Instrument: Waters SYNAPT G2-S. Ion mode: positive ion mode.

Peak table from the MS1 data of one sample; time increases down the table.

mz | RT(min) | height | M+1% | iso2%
233.075 | 8.41 | 1.3e4 | 13 | -
149.053 | 8.41 | 5.1e3 | 8 | -
105.026 | 8.41 | 1.4e3 | - | -
211.060 | 8.52 | 4.7e2 | - | -
280.095 | 8.54 | 1.1e3 | - | -
213.106 | 8.54 | 9.3e2 | - | -
76.998 | 8.54 | 6.2e2 | - | -
277.103 | 8.56 | 1.6e3 | - | -
280.097 | 8.56 | 7.6e2 | - | -
232.986 | 8.59 | 3.6e3 | - | -
234.984 | 8.59 | 2.7e3 | - | -
170.992 | 8.59 | 1.4e3 | - | -
301.162 | 8.59 | 9.9e2 | - | -
108.998 | 8.59 | 5.7e2 | - | -
199.126 | 8.59 | 5.6e2 | - | -
130.960 | 8.62 | 6.0e2 | - | -
256.965 | 8.62 | 4.4e2 | - | -
252.024 | 8.69 | 6.8e2 | - | -
104.002 | 8.71 | 4.8e2 | - | -
389.256 | 8.75 | 1.2e3 | - | -
367.272 | 8.75 | 5.2e2 | - | -
315.179 | 8.78 | 8.4e3 | 15 | -
178.063 | 8.78 | 5.9e2 | - | -
331.154 | 8.78 | 5.6e2 | - | -
251.016 | 8.78 | 4.5e2 | - | -
462.276 | 8.81 | 9.5e3 | 34 | -
480.288 | 8.81 | 1.8e3 | - | -
138.036 | 8.86 | 6.7e2 | - | -
174.008 | 8.95 | 6.2e2 | - | -
151.052 | 8.95 | 5.3e2 | - | -
137.035 | 8.97 | 5.2e3 | 16 | -
76.998 | 8.97 | 8.7e2 | - | -
173.160 | 8.99 | 6.0e2 | - | -
233.074 | 8.99 | 5.7e2 | - | -
91.014 | 8.99 | 5.0e2 | - | -
313.163 | 9.01 | 2.5e3 | 16 | -
233.076 | 9.01 | 5.5e2 | - | -
266.171 | 9.03 | 1.0e3 | - | -
226.177 | 9.07 | 9.0e2 | - | -
229.137 | 9.09 | 6.3e2 | - | -
137.981 | 9.19 | 2.0e3 | - | -
142.960 | 9.19 | 4.5e2 | - | -
270.962 | 9.21 | 3.3e3 | - | -
268.964 | 9.21 | 3.0e3 | - | -
272.959 | 9.21 | 1.2e3 | - | -
206.969 | 9.21 | 1.0e3 | - | -
208.967 | 9.21 | 7.1e2 | - | -
144.975 | 9.21 | 6.5e2 | - | -
290.949 | 9.21 | 5.6e2 | - | -
170.992 | 9.21 | 5.2e2 | - | -
315.085 | 9.23 | 6.1e2 | - | -
236.164 | 9.23 | 5.0e2 | - | -
299.110 | 9.25 | 1.9e3 | - | -
130.960 | 9.32 | 5.4e2 | - | -
285.128 | 9.33 | 5.3e2 | - | -
285.131 | 9.35 | 8.1e2 | - | -
286.957 | 9.35 | 5.1e2 | - | -
373.223 | 9.36 | 2.1e3 | 20 | -
301.075 | 9.36 | 6.5e2 | - | -
213.142 | 9.40 | 1.8e4 | 14 | -
218.150 | 9.46 | 5.2e2 | - | -
462.276 | 9.51 | 2.6e3 | 15 | -
480.288 | 9.51 | 1.5e3 | 38 | -
105.026 | 9.51 | 1.3e3 | - | -
277.084 | 9.51 | 9.4e2 | - | -
118.058 | 9.51 | 5.6e2 | - | -
261.108 | 9.53 | 2.8e4 | 13 | -
163.070 | 9.53 | 2.1e3 | - | -
277.081 | 9.53 | 9.7e2 | - | -
173.072 | 9.57 | 5.5e2 | - | -
283.151 | 9.59 | 8.7e2 | - | -
371.209 | 9.59 | 6.5e2 | - | -
520.214 | 9.64 | 1.5e3 | - | -
201.159 | 9.64 | 1.0e3 | - | -
243.157 | 9.64 | 9.4e2 | - | -
464.293 | 9.70 | 1.3e6 | 38 | 10
482.304 | 9.70 | 1.6e5 | 26 | 6
522.299 | 9.70 | 7.3e4 | 24 | -
538.270 | 9.70 | 5.6e4 | 24 | 11
339.270 | 9.70 | 2.9e4 | 22 | -
1037.598 | 9.70 | 2.2e4 | - | -
504.287 | 9.70 | 1.2e4 | 28 | -
1059.580 | 9.70 | 9.6e3 | - | -
535.218 | 9.70 | 8.9e3 | 56 | 12
520.255 | 9.70 | 7.5e3 | 30 | -
554.238 | 9.70 | 5.4e3 | 34 | 85
382.209 | 9.70 | 4.7e3 | - | -
397.276 | 9.70 | 3.6e3 | - | -
597.267 | 9.70 | 3.2e3 | - | -
229.155 | 9.70 | 2.9e3 | - | -
251.617 | 9.70 | 2.8e3 | - | -
215.176 | 9.70 | 2.6e3 | - | -
558.235 | 9.70 | 2.2e3 | - | -
211.144 | 9.70 | 2.2e3 | - | -
368.193 | 9.70 | 2.1e3 | - | -
517.206 | 9.70 | 1.5e3 | - | -
463.284 | 9.70 | 1.5e3 | - | -
302.142 | 9.70 | 1.5e3 | - | -
281.117 | 9.70 | 1.5e3 | - | -
553.237 | 9.70 | 1.4e3 | - | -
595.245 | 9.70 | 1.2e3 | - | -
161.127 | 9.70 | 1.2e3 | - | -
255.208 | 9.70 | 1.0e3 | - | -
128.055 | 9.70 | 9.8e2 | - | -
145.095 | 9.70 | 9.0e2 | - | -
599.265 | 9.70 | 9.0e2 | - | -
564.224 | 9.70 | 8.8e2 | - | -
213.160 | 9.70 | 8.8e2 | - | -
203.138 | 9.70 | 8.7e2 | - | -
147.111 | 9.70 | 8.7e2 | - | -
280.116 | 9.70 | 8.7e2 | - | -
118.058 | 9.70 | 8.5e2 | - | -
171.112 | 9.70 | 8.1e2 | - | -
189.122 | 9.70 | 8.1e2 | - | -
159.111 | 9.70 | 7.9e2 | - | -
279.613 | 9.70 | 7.8e2 | - | -
175.143 | 9.70 | 7.6e2 | - | -
183.111 | 9.70 | 7.3e2 | - | -
133.095 | 9.70 | 7.2e2 | - | -
135.110 | 9.70 | 6.9e2 | - | -
185.127 | 9.70 | 6.8e2 | - | -
155.078 | 9.70 | 6.7e2 | - | -
420.158 | 9.70 | 6.7e2 | - | -
268.104 | 9.70 | 5.8e2 | - | -
199.144 | 9.70 | 5.5e2 | - | -
105.063 | 9.70 | 5.4e2 | - | -
231.171 | 9.70 | 5.3e2 | - | -
173.127 | 9.70 | 5.3e2 | - | -
177.122 | 9.70 | 5.0e2 | - | -
131.079 | 9.70 | 5.0e2 | - | -
109.094 | 9.70 | 4.9e2 | - | -
129.063 | 9.70 | 4.7e2 | - | -
197.128 | 9.70 | 4.6e2 | - | -
181.097 | 9.70 | 4.4e2 | - | -
192.134 | 9.74 | 1.2e3 | - | -
576.248 | 9.74 | 9.2e2 | - | -
308.207 | 9.74 | 6.4e2 | - | -
311.607 | 9.74 | 6.1e2 | - | -
606.254 | 9.74 | 4.4e2 | - | -
560.256 | 9.77 | 1.1e4 | 32 | -
544.282 | 9.77 | 9.8e3 | 26 | -
259.093 | 9.80 | 1.1e3 | - | -
181.118 | 9.80 | 5.3e2 | - | -
381.256 | 9.83 | 1.1e4 | 16 | -
365.281 | 9.83 | 1.1e4 | 17 | -
343.188 | 9.83 | 6.3e2 | - | -
250.175 | 9.87 | 6.5e2 | - | -
289.177 | 9.92 | 1.4e3 | - | -
305.151 | 9.92 | 7.3e2 | - | -
158.148 | 9.94 | 4.1e3 | - | -
244.261 | 9.94 | 2.0e3 | - | -
249.183 | 9.94 | 1.5e3 | - | -
325.213 | 9.98 | 2.1e3 | 22 | -
365.207 | 9.98 | 1.7e3 | 25 | -
195.133 | 9.98 | 5.6e2 | - | -
357.282 | 10.01 | 8.3e3 | 24 | -
214.250 | 10.03 | 1.6e3 | - | -
239.086 | 10.03 | 7.3e2 | - | -
288.289 | 10.05 | 4.6e3 | - | -
172.164 | 10.05 | 2.0e3 | - | -
611.264 | 10.05 | 1.2e3 | - | -
627.239 | 10.05 | 9.3e2 | 44 | -
244.261 | 10.08 | 3.5e3 | - | -
230.244 | 10.08 | 3.4e3 | - | -
271.187 | 10.08 | 2.9e3 | - | -
228.266 | 10.08 | 2.2e3 | - | -
304.284 | 10.08 | 7.9e2 | - | -
482.306 | 10.14 | 5.9e2 | - | -
193.155 | 10.14 | 4.6e2 | - | -
255.155 | 10.15 | 2.1e3 | - | -
230.246 | 10.15 | 5.8e2 | - | -
191.138 | 10.17 | 9.7e2 | - | -
299.183 | 10.18 | 2.2e3 | 10 | -
171.132 | 10.20 | 6.4e2 | - | -
173.074 | 10.20 | 6.1e2 | - | -
373.189 | 10.21 | 9.7e2 | - | -
250.176 | 10.21 | 4.5e2 | - | -
395.172 | 10.23 | 1.3e3 | - | -
257.116 | 10.23 | 8.6e2 | - | -
411.148 | 10.23 | 7.3e2 | - | -
149.017 | 10.29 | 4.8e3 | 9 | -
245.075 | 10.29 | 4.6e3 | 16 | -
163.033 | 10.29 | 6.9e2 | - | -
307.135 | 10.29 | 6.4e2 | - | -
121.022 | 10.29 | 5.1e2 | - | -
102.948 | 10.29 | 4.8e2 | - | -
261.111 | 10.29 | 4.4e2 | - | -
172.164 | 10.36 | 5.3e2 | - | -
209.150 | 10.37 | 7.1e2 | 24 | -
267.155 | 10.37 | 6.8e2 | - | -
269.171 | 10.38 | 8.8e2 | - | -
299.182 | 10.38 | 6.8e2 | - | -
249.182 | 10.39 | 5.7e2 | - | -
250.998 | 10.40 | 3.1e3 | 7 | 60
249.185 | 10.40 | 5.1e2 | - | -
376.264 | 10.42 | 5.5e3 | 23 | -
174.987 | 10.42 | 2.8e3 | - | -
98.977 | 10.42 | 2.7e3 | - | -
350.990 | 10.42 | 2.7e3 | - | -
348.993 | 10.42 | 2.5e3 | - | -
476.177 | 10.42 | 1.6e3 | - | -
460.202 | 10.42 | 1.6e3 | 29 | -
785.308 | 10.42 | 1.2e3 | 48 | -
329.007 | 10.42 | 1.2e3 | - | -
327.009 | 10.42 | 1.1e3 | - | -
769.332 | 10.42 | 1.0e3 | 40 | -
398.246 | 10.42 | 9.6e2 | - | -
176.984 | 10.42 | 9.2e2 | - | -
352.987 | 10.42 | 8.1e2 | - | -
192.155 | 10.45 | 5.7e2 | - | -
350.257 | 10.50 | 2.2e3 | 24 | 11
133.057 | 10.50 | 5.9e2 | - | -
301.076 | 10.50 | 5.9e2 | - | -
361.180 | 10.50 | 5.4e2 | - | -
345.204 | 10.51 | 4.6e2 | - | -
252.120 | 10.52 | 1.6e3 | 16 | -
215.122 | 10.57 | 8.9e2 | - | -
214.122 | 10.57 | 3.1e3 | - | -
579.377 | 10.57 | 5.4e2 | 78 | -
316.286 | 10.59 | 5.1e2 | - | -
285.203 | 10.60 | 8.9e2 | - | -
349.107 | 10.60 | 4.8e2 | - | -
523.185 | 10.61 | 8.4e2 | - | -
557.360 | 10.61 | 5.0e2 | 55 | -
507.211 | 10.62 | 7.1e2 | 29 | -
228.266 | 10.62 | 5.1e2 | - | -
329.231 | 10.63 | 1.9e3 | 16 | -
535.349 | 10.63 | 6.2e2 | 40 | -
453.176 | 10.67 | 1.0e4 | 27 | 8
437.201 | 10.67 | 5.8e3 | 24 | -
415.217 | 10.67 | 3.4e3 | 32 | -
119.079 | 10.67 | 1.5e3 | - | -
374.331 | 10.67 | 1.0e3 | - | -
268.262 | 10.70 | 2.6e3 | - | -
304.300 | 10.70 | 1.7e3 | 23 | -
393.313 | 10.70 | 1.3e3 | - | -
371.331 | 10.70 | 1.3e3 | 21 | -
316.321 | 10.70 | 6.7e2 | - | -
258.277 | 10.73 | 1.4e3 | - | -
209.186 | 10.74 | 1.9e3 | - | -
272.294 | 10.74 | 1.1e3 | - | -
235.165 | 10.78 | 6.2e2 | - | -
191.174 | 10.79 | 5.3e2 | - | -
415.129 | 10.82 | 4.8e2 | - | -
239.159 | 10.83 | 1.3e3 | - | -
377.170 | 10.83 | 7.2e2 | 38 | -
254.081 | 10.83 | 7.2e2 | - | -
241.174 | 10.84 | 1.3e3 | - | -
141.952 | 10.86 | 6.6e2 | - | -
219.170 | 10.86 | 5.7e2 | - | -
133.057 | 10.86 | 5.4e2 | - | -
157.079 | 10.86 | 4.8e2 | - | -
285.203 | 10.88 | 5.8e3 | 14 | -
301.177 | 10.88 | 1.2e3 | - | -
186.180 | 10.88 | 1.0e3 | - | -
239.089 | 10.88 | 4.5e2 | - | -
329.230 | 10.89 | 1.0e3 | - | -
230.118 | 10.89 | 5.1e2 | - | -
310.237 | 10.89 | 4.5e2 | - | -
191.175 | 10.91 | 7.9e2 | - | -
327.216 | 10.91 | 7.0e2 | - | -
307.248 | 10.91 | 6.6e2 | - | -
124.958 | 10.93 | 8.5e2 | - | -
135.110 | 10.93 | 8.4e2 | - | -
115.957 | 10.93 | 6.0e2 | - | -
337.237 | 10.94 | 2.7e3 | 25 | -
293.209 | 10.94 | 2.1e3 | 15 | -
353.212 | 10.94 | 1.8e3 | - | -
249.180 | 10.94 | 6.6e2 | - | -
523.205 | 10.94 | 5.9e2 | 21 | -
285.094 | 10.95 | 1.6e3 | - | -
309.183 | 10.95 | 8.1e2 | - | -
253.213 | 10.95 | 4.9e2 | - | -
186.180 | 10.99 | 2.4e3 | 15 | -
167.065 | 10.99 | 6.0e2 | - | -
381.265 | 10.99 | 5.7e2 | - | -
337.107 | 11.01 | 3.7e4 | 17 | 2
149.054 | 11.01 | 7.0e3 | 9 | -
353.081 | 11.01 | 4.3e3 | - | -
357.282 | 11.01 | 2.8e3 | - | -
435.205 | 11.01 | 2.6e3 | 20 | -
105.026 | 11.01 | 1.4e3 | - | -
357.242 | 11.01 | 1.1e3 | - | -
137.981 | 11.01 | 7.3e2 | - | -
395.211 | 11.01 | 6.5e2 | - | -
118.058 | 11.01 | 5.9e2 | - | -
325.213 | 11.01 | 5.7e2 | - | -
113.957 | 11.04 | 1.8e3 | - | -
451.181 | 11.04 | 1.7e3 | 30 | -
253.140 | 11.04 | 1.1e3 | - | -
379.226 | 11.04 | 6.6e2 | - | -
597.249 | 11.04 | 6.5e2 | 40 | -
307.188 | 11.04 | 5.6e2 | - | -
581.278 | 11.04 | 5.6e2 | - | -
341.198 | 11.04 | 5.2e2 | - | -
229.138 | 11.07 | 6.8e2 | - | -
464.292 | 11.07 | 6.6e2 | - | -
239.086 | 11.08 | 7.0e2 | - | -
333.340 | 11.08 | 4.7e2 | - | -
137.981 | 11.10 | 6.2e2 | - | -
209.149 | 11.11 | 7.8e2 | - | -
387.276 | 11.11 | 4.5e2 | - | -
783.348 | 11.13 | 5.1e2 | - | -
839.322 | 11.16 | 1.1e4 | 41 | 18
823.348 | 11.16 | 8.6e3 | 32 | 13
818.391 | 11.16 | 2.5e3 | 44 | -
283.187 | 11.16 | 8.7e2 | - | -
671.291 | 11.16 | 6.3e2 | 26 | -
243.881 | 11.16 | 4.7e2 | - | -
430.894 | 11.21 | 3.7e3 | - | -
354.287 | 11.21 | 7.5e2 | - | -
359.243 | 11.21 | 5.3e2 | - | -
322.181 | 11.23 | 1.2e3 | - | -
824.346 | 11.23 | 6.6e2 | - | -
402.363 | 11.26 | 8.4e3 | 26 | -
332.333 | 11.26 | 4.9e3 | 25 | -
283.262 | 11.26 | 1.1e3 | - | -
227.197 | 11.26 | 7.5e2 | - | -
400.347 | 11.29 | 7.2e2 | - | -
251.162 | 11.30 | 1.1e3 | - | -
249.181 | 11.30 | 8.4e2 | - | -
211.108 | 11.30 | 5.1e2 | - | -
163.033 | 11.32 | 4.7e2 | - | -
273.108 | 11.34 | 3.4e3 | 11 | -
149.018 | 11.34 | 1.8e3 | - | -
284.331 | 11.35 | 3.0e3 | - | -
372.351 | 11.37 | 2.7e3 | 31 | -
241.175 | 11.37 | 1.3e3 | - | -
241.881 | 11.41 | 6.4e2 | - | -
273.165 | 11.41 | 5.1e2 | - | -
315.196 | 11.42 | 7.0e2 | - | -
436.352 | 11.42 | 4.8e2 | - | -
255.191 | 11.43 | 6.4e2 | - | -
271.082 | 11.43 | 6.4e2 | - | -
270.099 | 11.43 | 4.9e2 | - | -
326.380 | 11.44 | 5.8e3 | 19 | -
200.196 | 11.44 | 2.5e3 | 16 | -
299.219 | 11.44 | 9.9e2 | - | -
199.165 | 11.44 | 4.7e2 | - | -
398.172 | 11.44 | 4.4e2 | - | -
327.079 | 11.49 | 1.7e4 | 15 | -
349.062 | 11.49 | 1.8e3 | - | -
217.103 | 11.49 | 4.8e2 | - | -
241.879 | 11.49 | 4.6e2 | - | -
479.283 | 11.50 | 5.2e2 | 26 | -
416.379 | 11.53 | 6.2e2 | - | -
307.094 | 11.55 | 1.8e3 | - | -
163.069 | 11.55 | 9.4e2 | - | -
322.181 | 11.55 | 8.2e2 | - | -
105.027 | 11.55 | 7.6e2 | - | -
90.500 | 11.55 | 4.6e2 | - | -
823.348 | 11.57 | 8.7e2 | - | -
437.321 | 11.58 | 1.7e3 | 31 | -
296.295 | 11.58 | 8.5e2 | - | -
285.094 | 11.58 | 8.5e2 | - | -
783.349 | 11.58 | 5.0e2 | 51 | -
421.346 | 11.62 | 7.3e2 | - | -
284.297 | 11.62 | 6.3e2 | - | -
181.117 | 11.62 | 4.4e2 | - | -
98.977 | 11.64 | 3.7e3 | - | -
289.153 | 11.64 | 3.5e3 | - | -
267.171 | 11.64 | 2.1e3 | - | -
155.041 | 11.64 | 2.0e3 | - | -
211.105 | 11.66 | 2.1e3 | - | -
235.167 | 11.68 | 6.8e3 | 25 | -
287.197 | 11.68 | 7.9e2 | - | -
161.091 | 11.71 | 5.4e3 | 10 | -
249.182 | 11.71 | 3.1e3 | - | -
133.058 | 11.71 | 1.5e3 | - | -
177.121 | 11.71 | 9.9e2 | - | -
176.114 | 11.71 | 7.5e2 | - | -
284.294 | 11.71 | 6.4e2 | - | -
275.109 | 11.74 | 2.7e3 | 14 | -
209.149 | 11.74 | 1.4e3 | - | -
397.168 | 11.74 | 9.7e2 | - | -
241.214 | 11.74 | 8.6e2 | - | -
413.143 | 11.74 | 6.3e2 | 41 | -
451.182 | 11.74 | 4.7e2 | - | -
430.396 | 11.77 | 5.1e3 | - | -
283.079 | 11.77 | 2.3e3 | 17 | -
499.325 | 11.77 | 1.1e3 | - | -
543.354 | 11.77 | 9.1e2 | 84 | -
311.296 | 11.77 | 6.9e2 | - | -
457.299 | 11.79 | 2.4e3 | 32 | -
479.280 | 11.79 | 1.9e3 | 31 | -
521.339 | 11.79 | 1.3e3 | 89 | -
371.190 | 11.79 | 1.0e3 | - | -
105.063 | 11.79 | 9.4e2 | - | -
495.258 | 11.79 | 8.7e2 | - | -
297.217 | 11.79 | 7.5e2 | - | -
263.197 | 11.79 | 6.7e2 | - | -
561.247 | 11.84 | 1.9e3 | - | -
936.609 | 11.84 | 1.4e3 | 63 | -
477.311 | 11.84 | 8.2e2 | - | -
832.542 | 11.84 | 5.8e2 | - | -
118.058 | 11.84 | 5.4e2 | - | -
876.566 | 11.84 | 4.5e2 | - | -
892.579 | 11.87 | 3.3e3 | 44 | -
577.220 | 11.87 | 2.8e3 | - | -
400.384 | 11.87 | 1.6e3 | - | -
